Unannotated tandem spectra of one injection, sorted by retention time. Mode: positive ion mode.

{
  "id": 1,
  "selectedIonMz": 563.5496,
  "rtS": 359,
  "x": [81.0202,95.0382,97.0564,114.0515,128.0712,134.9631,135.0774,142.0883,149.0992,163.1183,195.0612,247.2192,265.2318,282.2612,283.2633,325.1957,560.4209,561.3428],
  "y": [7,10,7,9,6,8,9,7,8,8,7,15,15,100,25,10,10,8]
}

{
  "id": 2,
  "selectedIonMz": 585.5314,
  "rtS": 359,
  "x": [120.9467,133.0507,134.9665,175.0014,177.0092,184.8614,195.0626,207.1107,228.9648,237.0096,304.2442,305.2458,325.1986,339.2309,497.2907,501.3713,583.3843,585.5297],
  "y": [4,4,6,3,3,5,13,3,5,3,100,25,3,3,5,4,5,3]
}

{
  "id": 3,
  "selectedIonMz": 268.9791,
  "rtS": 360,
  "x": [74.0091,88.0289,102.0471,104.9485,116.0648,128.9120],
  "y": [8,19,18,100,8,8]
}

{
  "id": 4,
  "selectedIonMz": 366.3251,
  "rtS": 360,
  "x": [79.0039,81.0228,86.0504,93.0258,95.0403,109.0591,120.9471,121.0589,123.0418,135.0804,151.1115,161.0978,177.1300,195.0581,307.2465,308.2497,309.2534,366.3228],
  "y": [3,5,2,3,16,5,7,2,2,2,2,3,4,3,100,20,5,25]
}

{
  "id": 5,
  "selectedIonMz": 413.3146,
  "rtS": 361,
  "x": [134.9647,137.0185,186.9657,195.0606,217.0477,413.3167],
  "y": [12,4,6,9,6,100]
}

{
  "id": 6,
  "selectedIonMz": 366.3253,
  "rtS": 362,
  "x": [81.0194,95.0403,97.0190,98.0575,109.0577,120.9464,123.0826,151.1129,152.0467,163.1136,173.1017,277.1612,307.2473,308.2503,364.1810,366.3215],
  "y": [6,13,3,3,8,8,2,3,3,3,3,2,100,29,3,13]
}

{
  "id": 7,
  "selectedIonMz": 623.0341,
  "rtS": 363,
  "x": [184.8587,195.0598,289.9254,331.9368,333.9330,353.9400,393.9601,395.9576,413.9687,415.9629,455.9781,475.9899,477.9809,540.0017,541.0037,558.0131,621.4981,623.0341],
  "y": [6,9,6,17,6,10,17,6,12,19,21,9,36,93,10,35,8,100]
}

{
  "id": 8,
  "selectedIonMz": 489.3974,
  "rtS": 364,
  "x": [104.9491,134.9666,138.0296,160.9862,162.9638,184.8599,186.9659,194.0487,195.0593,196.0623,208.1041,266.8727,325.1937,457.3694,459.3997,487.1713,487.3687,489.4002],
  "y": [4,7,4,5,4,8,5,3,21,3,5,6,5,11,3,5,4,100]
}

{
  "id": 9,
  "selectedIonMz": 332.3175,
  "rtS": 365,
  "x": [91.0080,92.0125,104.9481,136.0720,184.8599,240.2458,241.2483,242.2540,332.3186],
  "y": [78,8,5,3,7,100,20,3,87]
}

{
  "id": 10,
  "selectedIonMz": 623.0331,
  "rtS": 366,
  "x": [195.0590,289.9290,331.9362,351.9403,391.9685,393.9603,395.9479,413.9695,415.9623,455.9858,457.9739,475.9866,477.9860,478.9802,540.0022,541.0065,558.0134,623.0323],
  "y": [13,6,6,4,6,16,4,11,12,11,6,16,36,5,85,11,31,100]
}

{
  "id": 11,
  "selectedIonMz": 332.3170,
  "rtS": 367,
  "x": [91.0077,92.0134,104.9500,107.9247,134.9624,184.8597,240.2466,241.2497,332.3176],
  "y": [72,6,3,3,3,6,100,17,83]
}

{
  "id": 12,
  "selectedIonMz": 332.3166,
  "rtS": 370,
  "x": [91.0078,92.0098,104.9892,225.0599,240.2453,241.2485,332.3171],
  "y": [81,4,4,4,100,16,87]
}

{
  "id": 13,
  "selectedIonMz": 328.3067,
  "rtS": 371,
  "x": [70.0126,72.0281,80.8985,90.0448,91.0087,104.9480,134.9692,175.0393,184.8592,185.8599,190.9835,240.2440,283.2449,284.2484,285.2481,310.2953,326.1639,328.3051],
  "y": [3,13,2,13,6,5,3,2,13,4,2,8,100,21,2,6,2,16]
}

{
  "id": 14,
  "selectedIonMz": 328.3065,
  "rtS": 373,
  "x": [71.0327,72.0292,73.0309,83.0380,85.0542,90.0444,91.0104,95.0392,109.0576,162.9626,184.8619,185.8645,240.2435,283.2451,284.2488,285.2508,326.1871,328.3061],
  "y": [2,11,2,2,2,10,5,2,2,2,6,2,5,100,18,2,1,9]
}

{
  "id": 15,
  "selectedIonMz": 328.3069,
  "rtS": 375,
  "x": [72.0292,90.0448,91.0077,95.0403,123.0770,162.0179,163.0022,184.8606,240.2433,283.2442,284.2480,285.2521,310.2979,328.3057],
  "y": [14,7,4,4,2,2,2,8,3,100,14,3,2,9]
}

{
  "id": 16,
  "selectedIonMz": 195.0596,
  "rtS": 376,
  "x": [68.9922,83.0116,108.9968,110.0289,111.0300,123.0031,138.0292,139.0320,195.0597],
  "y": [1,6,5,23,1,13,100,5,29]
}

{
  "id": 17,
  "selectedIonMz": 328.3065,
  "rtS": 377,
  "x": [72.0297,80.8980,90.0443,91.0066,95.0408,104.9499,110.0188,134.9678,162.9668,184.8596,188.9869,240.2483,283.2449,284.2486,310.2889,328.3069],
  "y": [11,2,15,4,4,5,2,2,3,10,2,4,100,21,4,12]
}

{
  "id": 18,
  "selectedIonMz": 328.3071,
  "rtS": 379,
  "x": [72.0294,73.0303,85.0521,90.0458,91.0078,104.9480,162.9650,184.8592,185.8602,186.8661,240.2446,283.2443,284.2483,285.2570,286.2973,328.3098],
  "y": [10,3,2,10,4,4,4,27,7,2,7,100,14,4,2,8]
}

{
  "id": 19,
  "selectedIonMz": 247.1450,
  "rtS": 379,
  "x": [80.8994,124.0470,148.0509,165.0809,166.9772,184.8539],
  "y": [6,100,10,10,6,6]
}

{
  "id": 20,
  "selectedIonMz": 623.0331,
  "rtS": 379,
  "x": [195.0594,289.9297,309.9318,331.9367,351.9486,352.9284,393.9567,413.9642,415.9618,455.9787,475.9866,477.9859,540.0008,541.0145,558.0110,621.5033,623.0347],
  "y": [10,4,4,9,6,6,17,10,16,10,16,23,78,6,32,5,100]
}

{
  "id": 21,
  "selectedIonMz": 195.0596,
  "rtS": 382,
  "x": [68.9925,83.0120,108.9971,110.0287,111.0129,111.0322,123.0029,138.0292,139.0315,195.0595],
  "y": [1,5,3,24,2,1,13,100,6,27]
}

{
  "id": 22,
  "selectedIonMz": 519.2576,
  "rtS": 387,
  "x": [134.9657,160.9888,184.0418,184.8593,190.9975,195.0612,196.0635,200.8361,237.0105,517.4360,519.2569],
  "y": [6,3,4,16,4,9,3,3,8,4,100]
}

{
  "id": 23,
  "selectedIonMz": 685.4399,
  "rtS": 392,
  "x": [104.9496,195.0586,237.0084,262.8432,324.7871,346.7796,380.2689,446.7091,519.2584,520.2633,685.4363],
  "y": [3,4,3,2,3,5,2,3,15,4,100]
}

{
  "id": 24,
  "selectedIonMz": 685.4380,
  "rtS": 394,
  "x": [133.0476,144.0407,162.8730,184.8590,195.0640,258.9994,293.1158,346.7706,513.3973,519.2563,520.2542,683.2778,685.4375],
  "y": [2,2,2,4,4,2,2,2,2,9,2,2,100]
}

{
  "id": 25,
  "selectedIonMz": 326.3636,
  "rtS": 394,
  "x": [160.9856,162.9600,184.1802,184.8607,185.8604,186.1927,187.1959,283.2456,310.2932,324.1501,326.3636],
  "y": [8,1,1,23,4,20,2,13,3,3,100]
}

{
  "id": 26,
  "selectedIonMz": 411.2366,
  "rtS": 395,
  "x": [104.9488,124.9785,134.9666,160.9840,184.8582,329.2281,330.2311],
  "y": [12,5,4,4,21,100,24]
}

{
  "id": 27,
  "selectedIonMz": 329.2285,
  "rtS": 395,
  "x": [72.0309,90.0436,162.9639,184.1764,184.8598,185.8592,186.1931,187.2015,240.2457,283.2444,285.2435,326.3635,327.3672],
  "y": [7,8,5,5,42,8,18,12,6,49,4,26,100]
}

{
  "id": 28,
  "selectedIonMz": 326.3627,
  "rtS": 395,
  "x": [80.8966,95.0406,104.9473,160.9860,162.9662,184.1769,184.8593,185.8621,186.1920,187.1973,283.2432,284.2582,326.3631],
  "y": [1,1,1,3,1,4,16,2,19,2,7,1,100]
}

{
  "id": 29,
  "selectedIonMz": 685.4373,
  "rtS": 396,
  "x": [124.9550,146.0236,148.9236,184.8587,185.8590,195.0611,200.8385,285.7948,322.8994,519.2588,520.2632,599.8979,642.4263,642.9313,685.4387],
  "y": [3,2,2,2,2,3,2,2,2,10,2,2,5,4,100]
}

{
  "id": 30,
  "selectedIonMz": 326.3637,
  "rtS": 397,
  "x": [80.9002,104.9460,134.9661,160.9845,184.1735,184.8597,185.8580,186.1918,187.1963,283.2465,284.2497,326.3636],
  "y": [1,1,1,3,2,8,2,22,3,6,1,100]
}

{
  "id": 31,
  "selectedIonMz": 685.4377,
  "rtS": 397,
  "x": [160.0050,184.8577,195.0586,284.7961,310.2960,346.7727,347.7891,519.2603,520.2645,598.8953,643.4255,685.4379],
  "y": [2,5,5,2,2,3,2,6,4,2,3,100]
}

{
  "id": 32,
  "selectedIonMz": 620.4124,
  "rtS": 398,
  "x": [133.0441,144.0391,184.8582,188.0727,195.0555,237.0127,284.7958,417.0932,455.9849,477.9835,535.2325,540.0015,541.0065,558.0169,576.3847,576.8888,617.5179,620.4114],
  "y": [2,3,5,3,2,2,2,2,2,3,2,10,2,4,2,2,4,100]
}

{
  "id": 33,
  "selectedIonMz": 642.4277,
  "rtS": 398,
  "x": [144.0417,184.8579,188.0742,195.0595,269.8480,346.7767,446.7097,447.7063,598.3981,598.9169,639.2810,639.3917,642.4247],
  "y": [5,7,6,6,5,5,5,7,8,8,4,5,100]
}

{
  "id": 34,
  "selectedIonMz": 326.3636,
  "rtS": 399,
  "x": [72.0296,104.9471,116.0037,160.9848,162.9660,184.1765,184.8580,185.8594,186.1926,187.1953,283.2449,326.3634],
  "y": [1,1,1,3,1,3,8,1,26,2,4,100]
}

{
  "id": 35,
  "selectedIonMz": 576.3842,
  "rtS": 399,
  "x": [89.0115,100.0673,101.0632,133.0482,144.0416,162.8746,177.0814,184.8619,195.0608,210.0913,266.8676,284.7939,346.7767,377.2030,413.2596,525.2874,573.5123,576.3848],
  "y": [1,2,1,1,4,1,1,3,3,1,1,1,2,1,2,1,1,100]
}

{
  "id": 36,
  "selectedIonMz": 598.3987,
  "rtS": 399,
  "x": [89.0128,104.9466,132.9500,133.0495,184.8587,185.8563,195.0601,242.8272,266.8765,284.7954,296.8854,497.2710,498.2782,519.2584,520.2742,554.3635,555.3826,598.3989],
  "y": [4,2,2,3,4,2,4,3,2,3,3,4,2,22,3,2,2,100]
}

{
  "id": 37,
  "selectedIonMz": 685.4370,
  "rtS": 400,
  "x": [160.9879,184.8589,196.0619,200.8357,266.8719,291.1367,346.7782,519.2572,520.2606,532.3562,685.4371],
  "y": [2,9,2,2,2,2,4,10,2,3,100]
}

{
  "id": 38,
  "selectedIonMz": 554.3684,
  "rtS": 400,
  "x": [107.9255,134.9613,166.0591,184.8589,195.0605,203.0018,266.8689,347.1621,377.0922,413.0677,413.2569,510.3484,551.2189,551.3256,551.6370,552.6335,554.3701],
  "y": [1,2,1,6,5,1,1,1,1,1,3,1,1,2,6,1,100]
}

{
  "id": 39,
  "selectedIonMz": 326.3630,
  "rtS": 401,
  "x": [90.0453,104.9504,160.9844,182.8657,184.1761,184.8590,186.1920,187.1957,283.2453,326.3635],
  "y": [1,1,2,1,3,7,23,4,3,100]
}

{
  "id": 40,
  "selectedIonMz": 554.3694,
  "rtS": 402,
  "x": [160.0047,166.0956,184.8597,195.0589,196.0612,200.8388,228.9629,237.0105,266.8690,346.7752,413.2591,493.3382,497.2743,551.3297,551.6310,552.1804,552.3220,554.3724],
  "y": [3,2,9,12,3,3,4,4,3,3,9,3,3,3,7,3,3,100]
}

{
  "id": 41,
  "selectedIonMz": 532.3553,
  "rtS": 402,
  "x": [107.9278,120.9445,133.0483,145.0303,166.0585,169.0560,177.0862,178.8533,184.8589,188.0787,195.0581,221.1112,337.0898,495.2932,496.2945,529.4141,530.4168,532.3569],
  "y": [2,3,2,2,2,2,2,1,10,2,4,1,2,10,3,2,2,100]
}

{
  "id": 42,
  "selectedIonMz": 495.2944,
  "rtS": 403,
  "x": [160.9845,170.9709,184.8584,185.8580,195.0634,301.1287,307.1000,329.2320,362.1907,413.2591,437.2549,493.2066,495.2954],
  "y": [3,2,11,2,2,2,2,6,2,3,2,3,100]
}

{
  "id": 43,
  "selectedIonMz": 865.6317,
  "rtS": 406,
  "x": [86.0485,146.9457,160.0085,166.0512,346.7812,447.7048,591.0330,686.4617,804.5712,865.6312],
  "y": [4,5,2,3,4,2,2,3,6,100]
}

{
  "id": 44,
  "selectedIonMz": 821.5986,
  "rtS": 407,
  "x": [156.1044,160.0059,178.9953,184.8586,282.8667,284.7951,337.0899,346.7733,393.0096,399.0603,424.7597,821.6023],
  "y": [5,4,2,8,2,7,2,2,2,3,3,100]
}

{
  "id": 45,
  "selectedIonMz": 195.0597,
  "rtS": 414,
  "x": [83.0120,108.9970,110.0292,111.0311,123.0027,138.0291,139.0323,195.0600],
  "y": [6,5,26,1,14,100,7,29]
}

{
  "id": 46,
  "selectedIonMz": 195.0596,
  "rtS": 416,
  "x": [83.0119,108.9970,110.0288,111.0146,123.0029,138.0293,139.0319,195.0597],
  "y": [7,3,25,2,15,100,5,30]
}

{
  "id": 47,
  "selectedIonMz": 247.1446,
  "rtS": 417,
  "x": [83.0107,107.0184,107.9237,124.0468,125.0477,148.0515,158.0610,162.9647,166.0839,184.8577],
  "y": [14,12,7,100,7,24,5,14,10,6]
}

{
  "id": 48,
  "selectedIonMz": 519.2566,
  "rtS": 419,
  "x": [104.9487,128.9137,132.9448,134.9627,160.9895,162.9665,163.0049,176.9809,184.8591,186.9656,195.0601,200.8377,204.8950,237.0085,399.0534,516.4464,517.4253,519.2565],
  "y": [7,6,3,5,5,3,3,4,13,3,4,3,3,6,3,3,3,100]
}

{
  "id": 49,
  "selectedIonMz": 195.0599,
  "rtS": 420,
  "x": [80.9959,83.0119,108.9968,110.0288,111.0127,123.0032,124.0080,138.0293,139.0327,195.0601],
  "y": [1,7,3,27,2,11,1,100,4,26]
}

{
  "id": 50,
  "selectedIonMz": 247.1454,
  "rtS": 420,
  "x": [83.0102,104.9486,107.0179,124.0472,125.0475,148.0503,162.0558,162.8735,162.9640,165.0807,184.8598,245.0775],
  "y": [6,8,4,100,7,20,5,5,6,7,15,6]
}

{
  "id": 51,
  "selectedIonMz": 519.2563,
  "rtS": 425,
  "x": [104.9478,128.9140,175.0025,182.8631,184.8609,185.8570,186.9661,195.0592,237.0142,399.0509,400.0602,517.2311,517.3579,517.4686,519.2570],
  "y": [5,3,3,3,13,3,6,3,3,3,3,4,4,2,100]
}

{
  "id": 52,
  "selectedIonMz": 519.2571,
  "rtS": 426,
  "x": [134.9636,160.9873,175.0025,181.0603,184.8602,195.0613,224.9887,237.0109,399.0610,517.2550,517.3621,517.3997,519.2573],
  "y": [4,4,2,3,11,3,3,5,4,3,3,3,100]
}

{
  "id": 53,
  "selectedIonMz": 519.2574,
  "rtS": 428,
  "x": [104.9471,120.9484,134.9630,158.9714,160.9844,184.8588,186.9671,191.0000,224.9903,237.0138,289.1333,293.1168,399.0584,459.4284,516.4415,517.4069,517.4716,519.2573],
  "y": [7,4,4,3,5,19,3,4,3,8,3,3,5,3,3,3,3,100]
}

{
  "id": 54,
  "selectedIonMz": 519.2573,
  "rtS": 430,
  "x": [104.9489,120.9457,134.9648,176.0345,182.8646,184.8588,185.8591,186.9652,195.0572,244.8203,337.0915,346.7763,399.0629,517.2896,517.3660,517.4188,517.4467,519.2574],
  "y": [4,3,4,3,3,14,4,6,4,3,3,3,3,3,5,3,3,100]
}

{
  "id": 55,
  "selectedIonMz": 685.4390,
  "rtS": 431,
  "x": [98.0514,124.0363,134.9643,148.9839,184.8573,186.9705,195.0573,200.8336,284.7908,295.1286,322.9128,346.7769,519.2587,520.2673,682.5471,683.4240,683.5892,685.4400],
  "y": [1,1,1,1,3,1,1,1,1,1,1,1,2,1,1,1,1,100]
}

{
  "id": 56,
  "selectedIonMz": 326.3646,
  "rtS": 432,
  "x": [72.0290,90.0445,104.9497,134.9656,160.9860,162.0176,162.9638,163.0017,175.0036,176.9844,184.1770,184.8594,185.8582,186.1934,187.1997,202.8720,283.2458,326.3643],
  "y": [2,2,6,2,8,2,3,2,2,2,5,35,4,14,6,2,8,100]
}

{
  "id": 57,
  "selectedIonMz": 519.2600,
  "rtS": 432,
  "x": [134.9632,156.9605,160.0053,160.9863,184.8596,191.0051,200.8375,219.9413,237.0120,242.8319,321.2471,517.3854,517.4600,519.2581],
  "y": [5,3,4,5,19,3,3,3,5,4,3,4,3,100]
}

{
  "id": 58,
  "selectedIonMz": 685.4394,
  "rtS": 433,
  "x": [98.0492,100.0661,134.9690,160.0053,160.9884,175.0014,176.9895,184.8586,186.9661,200.8346,225.0095,264.1411,337.0963,519.2579,520.2675,553.3358,683.4355,685.4410],
  "y": [1,1,1,1,1,1,1,2,1,1,1,1,1,3,1,1,1,100]
}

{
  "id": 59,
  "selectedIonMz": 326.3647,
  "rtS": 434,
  "x": [104.9478,160.0070,160.9848,162.0169,162.9657,163.0011,166.9772,181.0549,184.1776,184.8599,185.8614,186.1939,187.1969,283.2439,326.3642],
  "y": [3,3,18,3,6,3,2,3,3,42,5,22,3,11,100]
}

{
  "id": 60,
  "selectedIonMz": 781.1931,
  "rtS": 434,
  "x": [120.9487,134.9646,146.9424,160.0040,184.0453,185.0480,195.0567,301.0416,346.7801,355.0584,721.4827,781.1949],
  "y": [11,6,9,6,55,11,12,6,6,10,9,100]
}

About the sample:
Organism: Paenibacillus peoriae
Mass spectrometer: impact HD
This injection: material: ground coffee culture extract; extract: 50% methanol in water; time: day 4
Study: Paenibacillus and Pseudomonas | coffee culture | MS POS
